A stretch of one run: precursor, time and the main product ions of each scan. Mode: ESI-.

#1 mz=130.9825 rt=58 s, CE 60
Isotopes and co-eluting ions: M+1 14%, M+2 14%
[58.9974,46] [61.9870,431] [74.9923,999]
[75.9931,117] [102.9873,152]

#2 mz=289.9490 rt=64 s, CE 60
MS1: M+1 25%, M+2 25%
[61.9869,999] [102.9873,71] [118.9649,107]

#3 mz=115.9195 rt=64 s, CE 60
[82.2939,24] [84.5862,23] [92.3401,30]
[92.3450,22] [92.7438,20] [99.9244,999]
[102.9871,45]

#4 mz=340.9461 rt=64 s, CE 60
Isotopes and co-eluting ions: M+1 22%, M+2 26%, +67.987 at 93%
[102.9874,999] [103.9883,51] [114.9873,45]
[130.9825,231]

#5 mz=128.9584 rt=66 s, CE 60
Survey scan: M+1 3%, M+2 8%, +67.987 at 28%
[61.9869,999] [92.3428,22]

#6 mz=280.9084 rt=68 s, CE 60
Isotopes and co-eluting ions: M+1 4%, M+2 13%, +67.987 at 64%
[50.4352,134] [54.6950,146] [57.1882,142]
[57.6536,132] [61.9868,999] [76.2575,150]
[92.3401,185] [150.2641,155] [190.5815,148]
[199.6223,182]

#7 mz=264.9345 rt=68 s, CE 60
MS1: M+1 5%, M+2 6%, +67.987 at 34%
[61.9869,999] [64.5758,586] [70.1249,658]
[73.3487,607] [80.1279,686] [89.6778,658]
[149.0197,708] [209.6196,608] [234.3567,696]

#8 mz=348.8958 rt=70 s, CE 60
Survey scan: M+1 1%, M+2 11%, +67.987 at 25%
[50.5329,470] [60.9002,582] [68.9306,572]
[92.3429,999] [129.2123,554] [138.9344,591]
[162.5958,559] [184.4911,657]

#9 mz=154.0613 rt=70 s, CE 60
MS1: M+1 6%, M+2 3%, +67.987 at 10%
[52.1437,166] [71.1066,183] [75.9318,207]
[79.3381,158] [79.9561,857] [93.0444,999]

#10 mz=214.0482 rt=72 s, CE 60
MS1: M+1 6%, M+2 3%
[61.9867,44] [78.9576,999] [122.8931,21]
[144.0079,38]

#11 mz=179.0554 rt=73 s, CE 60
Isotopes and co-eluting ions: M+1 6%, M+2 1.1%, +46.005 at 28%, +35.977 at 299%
[58.0472,75] [59.0124,999] [71.0123,153]
[164.8533,80]

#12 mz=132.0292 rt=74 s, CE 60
[71.0124,211] [78.3319,152] [88.0389,999]
[92.3395,189] [92.3444,182] [94.4506,153]
[123.7887,214]

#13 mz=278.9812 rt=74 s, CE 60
[56.0772,500] [62.1100,639] [62.7291,536]
[63.4973,747] [79.9558,999] [90.7553,570]
[160.3626,699] [234.0677,720]

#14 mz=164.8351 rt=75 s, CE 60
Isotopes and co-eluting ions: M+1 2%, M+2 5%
[61.9869,260] [66.9198,126] [108.9369,140]
[164.8352,999]

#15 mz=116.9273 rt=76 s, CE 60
[99.9244,999] [100.9245,85] [116.9272,146]

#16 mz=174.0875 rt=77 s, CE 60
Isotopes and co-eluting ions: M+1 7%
[83.0603,45] [89.9808,51] [93.0443,41]
[131.0814,999] [156.9433,51] [171.0405,48]

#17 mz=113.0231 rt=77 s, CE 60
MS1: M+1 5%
[54.8503,563] [55.0174,999] [76.3395,674]
[79.5557,509]

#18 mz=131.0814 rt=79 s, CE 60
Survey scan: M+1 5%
[71.0123,539] [76.9347,639] [92.3409,999]
[96.3612,605] [96.7744,575] [112.3500,573]

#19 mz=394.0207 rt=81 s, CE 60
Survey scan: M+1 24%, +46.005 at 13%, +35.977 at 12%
[57.4378,479] [68.7186,481] [71.5362,466]
[92.3412,999] [117.1704,440] [127.3955,470]
[179.4046,478] [264.1998,481] [281.3553,467]
[309.1030,485]

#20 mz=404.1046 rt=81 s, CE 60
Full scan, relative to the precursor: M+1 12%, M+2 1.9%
[61.9869,999]

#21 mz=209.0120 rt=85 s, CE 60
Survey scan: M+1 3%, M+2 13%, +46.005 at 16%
[50.0397,30] [56.8922,36] [61.9869,186]
[79.9558,476] [80.9638,999]

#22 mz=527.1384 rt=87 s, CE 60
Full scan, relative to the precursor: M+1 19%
[68.9147,48] [78.9576,999] [174.1541,77]
[205.1699,60] [226.9873,64] [255.7761,62]
[323.9864,66] [334.0567,61] [445.1181,63]
[448.0090,63]

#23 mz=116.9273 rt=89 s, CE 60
[99.9244,999] [100.9245,90] [116.9273,143]

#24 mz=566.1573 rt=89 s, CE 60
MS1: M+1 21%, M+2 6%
[61.9869,999] [384.3095,23] [447.7749,31]
[527.1713,24] [552.8718,26]

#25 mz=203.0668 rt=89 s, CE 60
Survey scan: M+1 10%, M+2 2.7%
[79.9558,999] [90.8801,152] [135.1286,185]
[159.1216,177]

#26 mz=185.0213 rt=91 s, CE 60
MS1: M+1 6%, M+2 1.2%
[61.9869,127] [78.9576,999] [99.9242,25]
[110.9840,38] [120.8969,27]

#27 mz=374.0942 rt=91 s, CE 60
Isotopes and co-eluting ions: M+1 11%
[59.3461,50] [61.9869,999] [67.5287,52]
[72.2430,62] [118.3942,62] [130.2340,71]
[175.8534,64] [241.4376,60] [275.3778,66]

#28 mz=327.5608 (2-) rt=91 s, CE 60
[61.9867,238] [71.5217,171] [79.9559,770]
[80.9637,172] [92.3440,206] [96.9587,999]
[261.0222,173] [265.6292,174] [376.6776,185]
[433.7455,174]

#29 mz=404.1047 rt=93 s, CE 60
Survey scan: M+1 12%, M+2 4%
[54.8202,22] [61.9870,999] [92.3413,47]
[102.5055,23] [126.2093,22] [147.6636,24]
[174.5016,29] [246.5990,26] [249.6273,24]
[278.3282,25]

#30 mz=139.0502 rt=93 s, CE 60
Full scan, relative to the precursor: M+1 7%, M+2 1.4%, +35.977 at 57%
[76.9781,137] [79.9559,264] [80.0365,999]
[95.0602,134]

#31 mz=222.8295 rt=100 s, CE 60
[61.9868,999] [67.9741,166] [73.9947,161]
[80.9637,212] [94.0282,421] [102.9312,844]

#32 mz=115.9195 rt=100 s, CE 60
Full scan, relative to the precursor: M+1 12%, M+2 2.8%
[99.9244,999]

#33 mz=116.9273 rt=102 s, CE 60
[99.9244,999] [100.9246,88] [116.9273,156]

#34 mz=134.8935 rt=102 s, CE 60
[53.8994,757] [61.7679,909] [83.0897,999]

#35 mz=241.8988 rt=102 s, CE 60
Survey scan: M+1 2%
[61.9869,200] [103.9188,999]

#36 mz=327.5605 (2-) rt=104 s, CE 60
[61.9870,151] [79.9558,254] [80.9635,138]
[92.3437,114] [92.9185,151] [96.9586,999]
[362.0592,121] [378.4578,138] [422.2699,118]
[627.4462,118]

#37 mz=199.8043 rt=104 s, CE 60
[61.9869,999] [99.9242,205] [114.9502,994]
[149.9185,177] [152.9740,233] [176.0806,282]

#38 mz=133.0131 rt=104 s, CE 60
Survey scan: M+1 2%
[50.8042,145] [51.5565,163] [57.4041,155]
[65.4513,159] [71.0123,999] [105.2628,190]
[115.0023,189]

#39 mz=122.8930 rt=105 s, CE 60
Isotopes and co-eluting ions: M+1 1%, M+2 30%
[50.8531,135] [52.9963,142] [54.4844,139]
[57.8288,139] [87.9238,999] [100.1601,166]
[101.7817,161]

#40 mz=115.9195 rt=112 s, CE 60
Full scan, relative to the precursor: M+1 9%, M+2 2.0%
[97.9298,23] [99.9244,999]

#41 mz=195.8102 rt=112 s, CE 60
[61.9869,190] [103.9188,999]

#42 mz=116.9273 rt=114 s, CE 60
[99.9244,999] [100.9243,93] [116.9273,166]

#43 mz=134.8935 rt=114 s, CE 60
[53.2587,445] [55.6299,415] [78.2777,509]
[88.2626,525] [92.3422,999] [93.6309,510]
[100.3061,536] [129.7827,581]

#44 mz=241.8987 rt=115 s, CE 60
[61.9869,193] [103.9188,999]

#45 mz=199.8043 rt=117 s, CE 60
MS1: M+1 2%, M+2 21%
[59.8208,265] [61.9868,999] [68.8777,216]
[71.4686,214] [103.9183,254] [114.9503,528]

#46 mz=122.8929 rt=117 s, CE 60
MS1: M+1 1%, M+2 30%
[59.3804,146] [61.6945,149] [61.9739,181]
[87.9239,999] [120.4756,183]

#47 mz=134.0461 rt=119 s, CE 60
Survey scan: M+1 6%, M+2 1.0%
[65.0132,131] [77.8792,103] [84.9958,100]
[90.0623,94] [92.0239,481] [107.0348,999]
[134.0459,740]

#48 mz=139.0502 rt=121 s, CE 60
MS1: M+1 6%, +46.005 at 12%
[80.0365,999] [82.0156,72] [85.9649,71]
[95.0599,466]

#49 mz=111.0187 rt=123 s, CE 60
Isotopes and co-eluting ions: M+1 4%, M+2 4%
[51.0337,398] [81.0048,460] [90.9762,391]
[111.0187,999]

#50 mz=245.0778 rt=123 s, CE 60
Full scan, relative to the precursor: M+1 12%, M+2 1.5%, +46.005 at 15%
[52.9857,66] [58.9356,68] [61.9869,999]
[71.0124,88] [73.0280,156] [103.9190,106]
[186.8241,76] [187.0054,86]

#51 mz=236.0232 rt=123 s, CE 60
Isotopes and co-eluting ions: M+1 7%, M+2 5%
[61.9870,117] [79.9557,541] [80.9638,999]
[92.1024,85] [143.8974,113]

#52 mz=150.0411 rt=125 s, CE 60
[61.9868,739] [66.0082,395] [92.3416,193]
[94.3091,158] [103.9189,999] [104.3740,161]
[120.7997,170]

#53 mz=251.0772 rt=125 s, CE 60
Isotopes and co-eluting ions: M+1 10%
[79.9557,334] [103.9186,999] [238.9999,288]
[239.2114,284]

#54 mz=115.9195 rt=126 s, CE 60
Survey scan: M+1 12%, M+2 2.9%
[99.9244,999]

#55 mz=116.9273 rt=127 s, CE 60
[99.9244,999] [100.9246,105] [116.9271,162]

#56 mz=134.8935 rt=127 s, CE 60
[55.9613,98] [65.0129,78] [92.0243,286]
[98.9960,90] [101.9403,91] [107.0350,999]

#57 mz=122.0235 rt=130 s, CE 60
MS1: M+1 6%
[56.6348,366] [68.1326,417] [71.5923,410]
[73.0672,425] [87.4987,494] [91.4180,417]
[92.3423,999] [110.7503,482] [117.2261,416]

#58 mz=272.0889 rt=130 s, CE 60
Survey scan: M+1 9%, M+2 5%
[60.9149,744] [67.0798,840] [92.1031,999]
[124.0208,938]

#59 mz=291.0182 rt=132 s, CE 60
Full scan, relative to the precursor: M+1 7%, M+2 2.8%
[61.9866,76] [79.9558,175] [80.9637,999]
[100.9320,90] [132.0308,82]

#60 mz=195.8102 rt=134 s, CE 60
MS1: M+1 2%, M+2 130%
[61.9869,198] [103.9188,999]

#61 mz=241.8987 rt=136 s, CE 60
[61.9869,199] [103.9188,999]

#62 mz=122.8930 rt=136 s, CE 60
[53.8916,163] [62.4392,170] [68.6178,223]
[70.1659,156] [87.9237,999] [92.3417,244]
[96.0671,173] [96.1884,175] [108.7624,202]

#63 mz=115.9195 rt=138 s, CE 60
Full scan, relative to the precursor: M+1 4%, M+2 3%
[97.9300,33] [99.9244,999]

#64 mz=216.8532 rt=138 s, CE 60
[61.9869,964] [79.9558,103] [99.9243,206]
[116.9273,21] [124.8898,999] [125.8904,34]

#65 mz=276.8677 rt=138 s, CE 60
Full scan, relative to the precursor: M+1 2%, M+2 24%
[72.1292,779] [81.0742,838] [92.3409,986]
[128.6404,866] [162.5867,837] [227.1729,999]

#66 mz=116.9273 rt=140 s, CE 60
[99.9244,999] [100.9246,85] [116.9273,166]

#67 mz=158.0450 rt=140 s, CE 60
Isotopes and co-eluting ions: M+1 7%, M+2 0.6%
[52.0178,53] [56.0601,54] [77.0400,62]
[81.0206,95] [82.0283,768] [96.0440,999]
[97.0472,81] [101.1237,72] [115.1324,55]
[128.0340,99]

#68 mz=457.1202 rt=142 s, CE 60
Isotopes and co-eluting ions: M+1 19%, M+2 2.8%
[59.0125,101] [67.9059,47] [69.0329,70]
[72.9914,60] [75.0073,999] [79.9558,54]
[97.0283,85] [132.1276,52] [231.0349,47]
[316.8690,55]

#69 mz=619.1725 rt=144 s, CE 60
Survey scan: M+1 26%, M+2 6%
[55.0173,139] [59.0122,405] [71.0122,156]
[75.0073,999] [181.0775,97] [244.0970,102]
[254.8342,107] [426.8015,99] [520.8947,123]
[582.0912,115]

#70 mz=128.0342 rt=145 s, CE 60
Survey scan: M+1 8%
[51.0148,727] [54.9318,811] [59.3430,797]
[59.7979,775] [71.0591,897] [89.8050,799]
[92.3428,999] [126.1851,963]

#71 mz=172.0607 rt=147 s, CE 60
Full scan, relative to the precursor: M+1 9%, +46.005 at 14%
[57.0331,313] [71.0731,149] [81.9087,147]
[84.0441,999] [99.9242,717]

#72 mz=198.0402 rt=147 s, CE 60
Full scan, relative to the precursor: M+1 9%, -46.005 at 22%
[61.9868,128] [65.0018,999] [79.9558,87]
[94.0282,313] [96.0442,114] [114.9507,172]
[124.0386,158]

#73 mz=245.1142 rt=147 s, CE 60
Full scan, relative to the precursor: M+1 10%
[52.9015,182] [58.0283,464] [71.0123,250]
[71.9478,216] [79.9558,999] [80.9638,476]
[144.0587,214]

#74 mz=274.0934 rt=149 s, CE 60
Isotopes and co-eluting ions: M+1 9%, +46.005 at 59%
[79.9559,645] [80.9637,999] [134.0358,95]

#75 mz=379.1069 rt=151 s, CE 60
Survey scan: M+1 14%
[61.9867,55] [76.9687,171] [79.9559,999]
[80.9635,163] [86.0972,40] [86.1037,39]
[120.9596,43] [124.0070,35] [139.1376,36]
[166.0515,37]

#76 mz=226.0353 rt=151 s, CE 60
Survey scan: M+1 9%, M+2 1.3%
[61.9869,124] [79.9560,147] [80.9638,129]
[96.9588,199] [107.0364,246] [108.0442,999]
[120.0443,609]

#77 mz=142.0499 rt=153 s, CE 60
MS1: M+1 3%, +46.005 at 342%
[70.5981,658] [73.0108,669] [77.2298,597]
[79.0968,637] [88.1130,999] [96.5029,771]

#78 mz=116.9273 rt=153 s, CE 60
[73.0280,53] [99.9244,999] [100.9246,83]
[116.9272,132]

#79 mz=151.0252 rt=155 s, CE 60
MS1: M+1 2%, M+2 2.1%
[50.7953,80] [51.5219,85] [61.5108,84]
[63.8374,95] [65.9968,203] [91.5648,104]
[108.0190,999]

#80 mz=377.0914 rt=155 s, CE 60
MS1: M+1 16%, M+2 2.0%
[61.9867,39] [70.0065,21] [79.9558,150]
[80.9637,999] [86.8881,23] [91.8754,22]
[105.0051,21] [341.4210,24]

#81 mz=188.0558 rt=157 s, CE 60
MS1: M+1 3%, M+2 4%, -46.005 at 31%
[58.0283,75] [61.9869,999] [72.0440,78]
[79.9558,121] [87.9236,92] [88.0386,71]
[99.9244,215] [103.9186,56] [141.8670,250]
[159.8777,73]

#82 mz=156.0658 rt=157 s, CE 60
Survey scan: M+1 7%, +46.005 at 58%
[57.9132,503] [61.0809,520] [61.9869,999]
[63.9849,509] [64.0494,487] [73.9812,499]
[98.0113,758] [102.1179,494] [139.8912,901]

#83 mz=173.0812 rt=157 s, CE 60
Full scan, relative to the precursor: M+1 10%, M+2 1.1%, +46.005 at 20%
[57.0331,999] [62.7495,549] [67.3108,524]
[70.4722,471] [75.5046,513] [111.0705,657]
[125.6531,582] [139.7405,583] [161.8304,536]

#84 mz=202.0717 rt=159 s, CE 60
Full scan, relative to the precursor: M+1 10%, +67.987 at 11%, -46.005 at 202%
[59.0126,514] [60.5288,424] [68.6372,428]
[79.9558,999] [92.3408,621] [104.3508,426]
[197.8739,413]

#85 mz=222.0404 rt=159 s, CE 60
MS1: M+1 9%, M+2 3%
[79.9558,191] [80.9635,94] [91.0176,999]
[104.0491,166] [107.0362,196] [108.0441,223]
[117.0332,80] [131.0364,253] [132.0443,346]
[160.0393,461]

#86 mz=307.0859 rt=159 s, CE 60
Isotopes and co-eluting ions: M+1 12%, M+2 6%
[57.0330,59] [79.9559,496] [80.9638,999]
[84.0014,36]

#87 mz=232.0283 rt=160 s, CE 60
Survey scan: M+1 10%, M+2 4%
[66.0335,508] [79.9560,999] [80.9638,471]
[82.0284,219] [85.0279,264] [93.9720,75]
[94.0284,599] [99.9247,92] [116.0576,60]
[124.0389,127]

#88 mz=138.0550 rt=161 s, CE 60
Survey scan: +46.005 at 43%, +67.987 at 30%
[53.3264,497] [54.5959,556] [65.2553,519]
[77.3709,589] [79.1032,659] [91.4554,607]
[93.0335,721] [94.0281,999] [113.8372,585]

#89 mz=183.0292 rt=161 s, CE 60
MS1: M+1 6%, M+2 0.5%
[55.0174,576] [67.0858,101] [81.0328,388]
[83.0490,999] [94.9155,107] [108.0442,240]
[111.0436,113] [111.0870,110]

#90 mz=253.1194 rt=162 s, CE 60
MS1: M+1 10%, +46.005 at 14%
[66.0334,781] [79.9558,283] [80.9636,60]
[94.0285,999] [96.9585,101] [124.0387,97]

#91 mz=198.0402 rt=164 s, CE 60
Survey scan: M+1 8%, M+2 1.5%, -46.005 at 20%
[61.9869,212] [81.0205,106] [82.0284,999]
[96.9586,23] [103.9185,28]

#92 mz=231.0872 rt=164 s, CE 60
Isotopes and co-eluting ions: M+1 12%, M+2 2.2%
[59.0123,217] [66.0334,81] [71.0125,63]
[73.0282,83] [79.9558,999] [80.9637,352]
[84.9363,57] [85.0281,99] [94.0283,83]
[99.9242,219]

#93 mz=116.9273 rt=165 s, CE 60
[99.9244,999] [100.9245,96] [116.9272,140]

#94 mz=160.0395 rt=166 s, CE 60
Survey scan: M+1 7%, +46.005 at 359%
[59.0122,54] [61.9870,999] [70.8945,42]
[85.0642,51] [89.0386,53] [104.0496,71]
[117.0335,88] [131.0368,400] [132.0434,64]
[160.0391,303]

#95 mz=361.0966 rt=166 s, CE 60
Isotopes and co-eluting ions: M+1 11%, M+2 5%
[61.9868,283] [76.9679,50] [79.9558,314]
[80.9637,999] [107.1273,48] [243.1327,48]
[276.1168,48]

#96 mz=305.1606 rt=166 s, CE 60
[57.0328,75] [59.0124,134] [79.9559,999]
[80.9636,858] [132.0444,418] [134.0605,70]
[147.0312,131] [159.0315,479] [160.0395,853]
[162.0550,226]

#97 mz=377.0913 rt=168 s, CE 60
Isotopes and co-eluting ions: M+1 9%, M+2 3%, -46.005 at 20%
[61.9870,457] [65.9166,115] [75.8724,122]
[79.9558,999] [80.9637,873] [106.9833,138]
[122.0364,148] [160.8484,128] [333.8606,121]

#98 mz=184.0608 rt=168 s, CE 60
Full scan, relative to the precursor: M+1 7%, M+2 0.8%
[59.0124,999] [60.0782,111] [65.9425,101]
[84.0440,596] [94.0284,259] [97.0155,879]
[112.0390,778] [124.0390,613] [140.0712,158]
[171.8618,121]

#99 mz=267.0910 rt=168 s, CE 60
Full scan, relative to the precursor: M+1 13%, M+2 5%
[57.0331,22] [79.9559,999] [80.9636,173]
[96.9585,31] [103.9182,26] [132.1616,25]

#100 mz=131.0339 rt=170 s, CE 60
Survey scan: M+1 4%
[66.0505,235] [82.8927,221] [87.0437,999]
[110.1026,319]

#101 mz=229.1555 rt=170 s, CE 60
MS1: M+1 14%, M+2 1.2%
[79.9558,826] [111.1443,727] [113.9156,675]
[148.9123,841] [150.8204,999]

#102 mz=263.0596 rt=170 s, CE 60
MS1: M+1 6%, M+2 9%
[63.9360,61] [79.9559,463] [80.9638,999]
[96.9588,85] [131.0601,72] [146.0473,84]

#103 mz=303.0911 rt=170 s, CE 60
[53.4853,30] [55.4799,31] [59.0124,47]
[68.7266,41] [79.9559,456] [80.9637,999]
[92.3410,133] [92.3463,52] [92.4205,43]
[113.3132,42]

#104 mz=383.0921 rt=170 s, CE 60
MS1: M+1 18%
[56.0875,76] [61.9868,102] [79.9559,999]
[80.9637,614] [143.1756,95] [353.1156,96]
[361.8648,114]

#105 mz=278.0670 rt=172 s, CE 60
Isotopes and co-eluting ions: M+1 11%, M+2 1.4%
[79.9558,738] [80.9635,982] [104.0494,210]
[131.0363,311] [132.0445,339] [144.0440,734]
[146.0603,185] [160.0394,953] [174.0551,999]
[230.0076,173]

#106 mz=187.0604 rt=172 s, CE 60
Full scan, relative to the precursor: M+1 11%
[61.9869,999] [65.0115,21] [71.0489,35]
[99.9242,104] [122.8930,114] [124.8529,29]
[141.8669,263] [144.0432,45] [159.8783,99]
[181.1212,26]

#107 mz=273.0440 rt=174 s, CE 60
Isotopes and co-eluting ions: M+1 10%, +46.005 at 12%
[58.9474,28] [79.8025,27] [79.9559,999]
[80.9636,140] [92.3419,58] [122.6557,32]

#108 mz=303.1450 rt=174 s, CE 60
[59.0123,66] [79.9559,999] [80.9637,736]
[88.1153,42] [151.1976,38] [272.8820,36]

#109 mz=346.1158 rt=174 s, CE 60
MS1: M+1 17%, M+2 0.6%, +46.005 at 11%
[56.0489,103] [61.9869,214] [79.9558,999]
[80.9636,552] [92.0489,242] [112.8832,135]
[180.0607,128]

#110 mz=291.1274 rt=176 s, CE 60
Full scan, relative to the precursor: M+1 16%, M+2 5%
[79.9559,99] [80.9637,999]

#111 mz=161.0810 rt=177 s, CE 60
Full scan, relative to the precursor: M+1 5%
[61.9869,999] [85.0643,520] [91.0539,89]
[104.0492,102] [118.0286,128] [119.0489,352]
[120.0444,111] [131.0363,104] [132.0441,344]
[159.0315,146]

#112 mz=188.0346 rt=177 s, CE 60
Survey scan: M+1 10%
[61.9869,991] [87.9237,45] [99.9244,102]
[103.9184,37] [116.0493,999] [117.0526,63]
[124.8897,68] [141.8668,265] [144.0444,396]
[159.8775,54]

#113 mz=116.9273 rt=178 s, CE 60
[99.9244,999] [100.9245,76] [116.9272,164]

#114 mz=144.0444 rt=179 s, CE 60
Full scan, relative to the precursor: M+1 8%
[83.0486,38] [85.9283,33] [101.0587,44]
[116.0492,860] [117.0525,31] [144.0443,999]

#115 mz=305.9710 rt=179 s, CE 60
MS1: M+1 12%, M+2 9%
[79.9558,108] [80.9637,106] [96.9587,59]
[119.0492,101] [132.0444,92] [147.0314,151]
[159.0310,101] [160.0393,999] [161.0427,69]
[215.9750,174]

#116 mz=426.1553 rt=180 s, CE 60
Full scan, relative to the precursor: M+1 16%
[61.9869,999] [79.9557,92] [80.9637,153]

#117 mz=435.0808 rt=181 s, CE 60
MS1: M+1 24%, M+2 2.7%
[79.9557,306] [96.9585,403] [119.0487,117]
[120.0445,110] [132.0453,98] [134.0600,111]
[147.0313,361] [159.0312,157] [160.0396,999]
[162.0547,573]

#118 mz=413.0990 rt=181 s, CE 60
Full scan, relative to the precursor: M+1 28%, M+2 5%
[61.9868,365] [79.9559,344] [80.9635,561]
[118.0283,374] [120.0442,219] [126.1567,218]
[147.0315,999] [160.0394,508] [162.0554,909]

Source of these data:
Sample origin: Rattus norvegicus
Mass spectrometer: Thermo Q Exactive Orbitrap
Preparation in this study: Feces (100 mg) extracted with 75% methanol, sonicated, centrifuged and filtered; reversed-phase UPLC HSS T3 column, Thermo Q Exactive Orbitrap.
Sample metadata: material: feces; treatment: normal saline (CCl4 model control); time: 2 weeks; health: CCl4-induced liver fibrosis; chromatography: Reversed phase; ACQUITY UPLC HSS T3 (100 x 2.1mm, 1.8um)
Data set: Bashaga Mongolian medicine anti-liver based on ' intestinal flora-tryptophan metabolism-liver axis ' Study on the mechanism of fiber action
